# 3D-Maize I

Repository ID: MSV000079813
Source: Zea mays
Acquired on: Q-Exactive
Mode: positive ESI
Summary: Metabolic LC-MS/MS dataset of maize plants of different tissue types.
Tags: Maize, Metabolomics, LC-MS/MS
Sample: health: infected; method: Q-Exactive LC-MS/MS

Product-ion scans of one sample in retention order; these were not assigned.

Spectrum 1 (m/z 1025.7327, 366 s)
Peak m/z | 1025.7321
abundance | 999

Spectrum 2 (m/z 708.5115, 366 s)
Peak m/z | 383.1407 | 439.2031 | 495.2657 | 496.2690 | 551.3282 | 552.3317 | 607.3910 | 608.3942 | 663.4535 | 664.4569
abundance | 311 | 567 | 999 | 397 | 545 | 257 | 607 | 321 | 479 | 293

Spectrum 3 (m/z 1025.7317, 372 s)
Peak m/z | 88.0769 | 270.9436 | 336.2351 | 345.2632 | 535.7172 | 1025.7329
abundance | 15 | 17 | 17 | 19 | 24 | 999

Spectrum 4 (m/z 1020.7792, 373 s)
Peak m/z | 87.0453 | 89.0613 | 101.0973 | 115.1120 | 117.0927 | 133.0874 | 173.1561 | 174.1584 | 175.1347 | 231.1988
abundance | 62 | 193 | 84 | 762 | 464 | 93 | 999 | 93 | 74 | 69

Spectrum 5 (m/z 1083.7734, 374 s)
Peak m/z | 271.0783 | 1083.7738
abundance | 6 | 999

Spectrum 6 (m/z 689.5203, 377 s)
Peak m/z | 81.0711 | 83.0868 | 89.0609 | 95.0864 | 109.1020 | 184.0760 | 189.1145 | 575.5143 | 689.5171
abundance | 7 | 5 | 5 | 11 | 8 | 20 | 6 | 6 | 999

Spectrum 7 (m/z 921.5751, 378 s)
Peak m/z | 497.2550 | 498.2567 | 570.2894 | 581.2381 | 582.2448 | 583.2498 | 599.2648 | 625.2669 | 643.2760 | 921.5785
abundance | 999 | 322 | 172 | 798 | 599 | 261 | 189 | 204 | 366 | 193

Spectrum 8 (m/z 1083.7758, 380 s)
Peak m/z | 91.9289 | 136.8442 | 164.0130 | 439.6570 | 553.9102 | 579.0607 | 593.3513 | 721.1755 | 753.3332 | 1083.7742
abundance | 29 | 18 | 22 | 19 | 21 | 24 | 25 | 29 | 20 | 999

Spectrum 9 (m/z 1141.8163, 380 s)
Peak m/z | 1141.4352 | 1141.8158
abundance | 25 | 999

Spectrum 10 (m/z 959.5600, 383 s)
Peak m/z | 81.0714 | 85.0298 | 91.0403 | 95.0870 | 97.0299 | 405.1367 | 519.2923 | 681.3457 | 682.3458 | 959.5688
abundance | 94 | 94 | 82 | 82 | 85 | 141 | 221 | 413 | 143 | 999

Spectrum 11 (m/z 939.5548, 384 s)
Peak m/z | 497.1835 | 498.1868 | 556.1954 | 557.1982 | 558.1960 | 629.2250 | 630.2278 | 631.2243 | 661.2514 | 662.2538
abundance | 156 | 95 | 846 | 461 | 158 | 999 | 568 | 171 | 457 | 240

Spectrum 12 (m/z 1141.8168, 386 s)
Peak m/z | 112.0917 | 263.8866 | 282.2641 | 340.7029 | 528.1109 | 901.5490 | 1043.9255 | 1070.2770 | 1141.8151
abundance | 10 | 8 | 8 | 9 | 7 | 10 | 11 | 9 | 999

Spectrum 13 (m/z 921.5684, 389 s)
Peak m/z | 497.2560 | 498.2693 | 522.2345 | 549.2257 | 581.2397 | 582.2438 | 583.2654 | 626.2751 | 642.2940 | 643.2930
abundance | 494 | 222 | 102 | 221 | 999 | 652 | 257 | 92 | 100 | 204

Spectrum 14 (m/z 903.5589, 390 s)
Peak m/z | 450.2077 | 549.2130 | 550.2170 | 581.2385 | 582.2440 | 583.2521 | 625.2638 | 626.2714 | 860.5449 | 861.5482
abundance | 111 | 194 | 134 | 999 | 707 | 320 | 220 | 113 | 128 | 128

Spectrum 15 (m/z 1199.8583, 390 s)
Peak m/z | 741.9212 | 763.1776 | 1199.8575
abundance | 5 | 5 | 999

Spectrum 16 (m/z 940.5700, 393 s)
Peak m/z | 497.1829 | 556.1957 | 557.1971 | 558.1962 | 629.2254 | 630.2271 | 631.2274 | 661.2633 | 662.2526 | 683.3519
abundance | 240 | 934 | 999 | 523 | 903 | 924 | 578 | 354 | 334 | 274

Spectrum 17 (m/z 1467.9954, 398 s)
Peak m/z | 85.0297 | 105.0018 | 184.0732 | 556.1956 | 629.2370 | 659.3740 | 681.3476 | 937.5850 | 938.5892
abundance | 66 | 61 | 253 | 187 | 107 | 101 | 207 | 999 | 444

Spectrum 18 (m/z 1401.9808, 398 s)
Peak m/z | 459.2171 | 460.2251 | 533.2546 | 534.2581 | 592.2679 | 593.2753 | 594.2787 | 871.5726 | 872.5762 | 873.5805
abundance | 78 | 58 | 834 | 264 | 348 | 999 | 316 | 749 | 496 | 57

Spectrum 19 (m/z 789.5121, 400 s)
Peak m/z | 81.0709 | 95.0873 | 184.0734 | 198.9744 | 199.0236 | 511.2873 | 533.2734 | 534.2751 | 613.4781 | 789.5115
abundance | 23 | 37 | 92 | 191 | 26 | 149 | 241 | 70 | 58 | 999

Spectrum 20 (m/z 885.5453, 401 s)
Peak m/z | 519.2403 | 547.2341 | 548.2372 | 549.2445 | 579.2611 | 606.2472 | 607.2549 | 608.2588 | 609.2664 | 885.5507
abundance | 93 | 999 | 414 | 84 | 114 | 143 | 783 | 318 | 86 | 91

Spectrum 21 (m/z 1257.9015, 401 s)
Peak m/z | 140.1020 | 147.1709 | 274.1233 | 342.7687 | 389.2593 | 478.0819 | 788.9142 | 1188.5734 | 1257.9012
abundance | 10 | 11 | 10 | 14 | 12 | 12 | 12 | 13 | 999

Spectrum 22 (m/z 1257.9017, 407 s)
Peak m/z | 129.0907 | 348.1032 | 545.4034 | 686.7805 | 755.0401 | 833.0762 | 1257.9005
abundance | 19 | 23 | 21 | 21 | 21 | 23 | 999

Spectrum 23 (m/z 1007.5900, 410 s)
Peak m/z | 97.0294 | 294.1475 | 405.1426 | 521.3177 | 540.9677 | 670.0674 | 683.3754 | 939.5987 | 940.6091 | 941.6241
abundance | 59 | 50 | 44 | 58 | 48 | 58 | 238 | 999 | 647 | 52

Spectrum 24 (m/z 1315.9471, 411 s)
Peak m/z | 98.9185 | 282.7271 | 553.2401 | 1315.9414
abundance | 35 | 39 | 46 | 999

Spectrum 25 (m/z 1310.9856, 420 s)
Peak m/z | 101.0976 | 115.1135 | 117.0914 | 173.1537 | 174.1587 | 175.1351 | 231.1994 | 233.1768 | 447.3549
abundance | 119 | 731 | 497 | 999 | 48 | 42 | 103 | 47 | 86

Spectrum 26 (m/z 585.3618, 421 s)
Peak m/z | 263.2026 | 295.1705 | 312.1789 | 313.1469 | 313.1805 | 314.1838 | 345.1527 | 346.1559 | 347.1492 | 585.3630
abundance | 50 | 61 | 72 | 55 | 999 | 186 | 943 | 198 | 57 | 149

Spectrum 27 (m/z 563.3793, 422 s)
Peak m/z | 83.0869 | 85.1026 | 97.1027 | 102.9852 | 111.1184 | 120.9956
abundance | 41 | 106 | 89 | 534 | 62 | 999

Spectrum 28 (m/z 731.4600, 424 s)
Peak m/z | 81.0713 | 95.0861 | 134.9819 | 309.2841 | 603.5366 | 619.4695 | 620.4728 | 698.4827 | 698.9825 | 731.4537
abundance | 207 | 162 | 999 | 270 | 164 | 739 | 329 | 156 | 167 | 266

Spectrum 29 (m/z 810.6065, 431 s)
Peak m/z | 81.0713 | 95.0869 | 184.0735 | 262.2523 | 313.2733 | 335.2640 | 341.3112 | 500.3293 | 551.5034 | 810.6060
abundance | 23 | 30 | 107 | 37 | 110 | 22 | 31 | 21 | 37 | 999

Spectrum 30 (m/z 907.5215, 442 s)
Peak m/z | 495.1659 | 496.1695 | 541.2092 | 553.2203 | 569.2030 | 570.2055 | 597.1974 | 628.2162 | 629.2208 | 630.2216
abundance | 342 | 327 | 231 | 324 | 999 | 574 | 187 | 511 | 756 | 415

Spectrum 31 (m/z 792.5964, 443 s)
Peak m/z | 85.0774 | 95.0870 | 146.9838 | 184.0761 | 198.9746 | 297.2840 | 335.2625 | 376.3248 | 482.3081 | 792.5959
abundance | 12 | 10 | 9 | 12 | 18 | 14 | 12 | 12 | 25 | 999

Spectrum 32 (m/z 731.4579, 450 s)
Peak m/z | 81.0705 | 93.0713 | 95.0869 | 134.9819 | 597.5013 | 603.5448 | 619.4698 | 620.4728 | 621.4827 | 731.4576
abundance | 207 | 118 | 133 | 999 | 110 | 152 | 828 | 497 | 176 | 285

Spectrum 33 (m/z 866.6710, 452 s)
Peak m/z | 154.0950 | 184.0756 | 203.0553 | 500.3306 | 641.5258 | 866.6695
abundance | 6 | 11 | 5 | 25 | 24 | 999

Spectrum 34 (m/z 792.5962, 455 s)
Peak m/z | 86.0981 | 95.0867 | 146.9837 | 184.0759 | 198.9746 | 376.3246 | 482.3090 | 792.5956
abundance | 8 | 6 | 9 | 12 | 20 | 11 | 33 | 999

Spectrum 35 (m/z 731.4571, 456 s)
Peak m/z | 81.0713 | 93.0714 | 95.0860 | 107.0871 | 134.9818 | 597.5006 | 603.5482 | 619.4693 | 620.4722 | 621.4925
abundance | 185 | 111 | 221 | 100 | 999 | 113 | 108 | 745 | 346 | 114

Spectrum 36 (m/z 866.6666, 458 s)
Peak m/z | 87.0451 | 146.9835 | 184.0753 | 250.9218 | 269.2523 | 479.4561 | 617.4632 | 641.5240 | 642.5242 | 866.6688
abundance | 10 | 9 | 13 | 10 | 10 | 11 | 7 | 42 | 12 | 999

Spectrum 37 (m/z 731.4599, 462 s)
Peak m/z | 81.0713 | 95.0860 | 134.9819 | 184.0761 | 597.4988 | 603.5354 | 619.4692 | 620.4731 | 621.4805 | 731.4562
abundance | 215 | 214 | 999 | 142 | 101 | 118 | 706 | 309 | 148 | 269

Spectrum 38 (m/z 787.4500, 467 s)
Peak m/z | 86.0970 | 125.0001 | 184.0734 | 185.0769 | 186.0808 | 198.9743 | 787.4482
abundance | 142 | 59 | 999 | 175 | 87 | 350 | 114

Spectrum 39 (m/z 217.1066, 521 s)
Peak m/z | 87.0447 | 101.0613 | 111.0457 | 155.0703 | 157.0261 | 158.0834 | 173.0833 | 194.9435 | 195.9439 | 217.1059
abundance | 179 | 127 | 257 | 650 | 281 | 308 | 277 | 999 | 177 | 691

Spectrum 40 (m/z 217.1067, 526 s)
Peak m/z | 87.0447 | 101.0611 | 111.0456 | 129.0563 | 155.0702 | 157.0260 | 158.0812 | 173.0809 | 194.9436 | 217.1060
abundance | 192 | 130 | 306 | 165 | 793 | 276 | 346 | 316 | 999 | 735

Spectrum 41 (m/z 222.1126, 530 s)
Peak m/z | 119.0508 | 132.9604 | 155.9768 | 156.9849 | 159.9712 | 174.9957 | 177.9565 | 178.1228 | 200.9722 | 222.1159
abundance | 271 | 141 | 999 | 368 | 149 | 181 | 638 | 316 | 786 | 653

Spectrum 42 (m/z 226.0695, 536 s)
Peak m/z | 86.0615 | 90.9781 | 158.0812 | 159.0866 | 163.9424 | 165.0446 | 170.0833 | 181.9534 | 184.9722 | 203.9419
abundance | 122 | 384 | 999 | 142 | 155 | 103 | 128 | 119 | 62 | 132
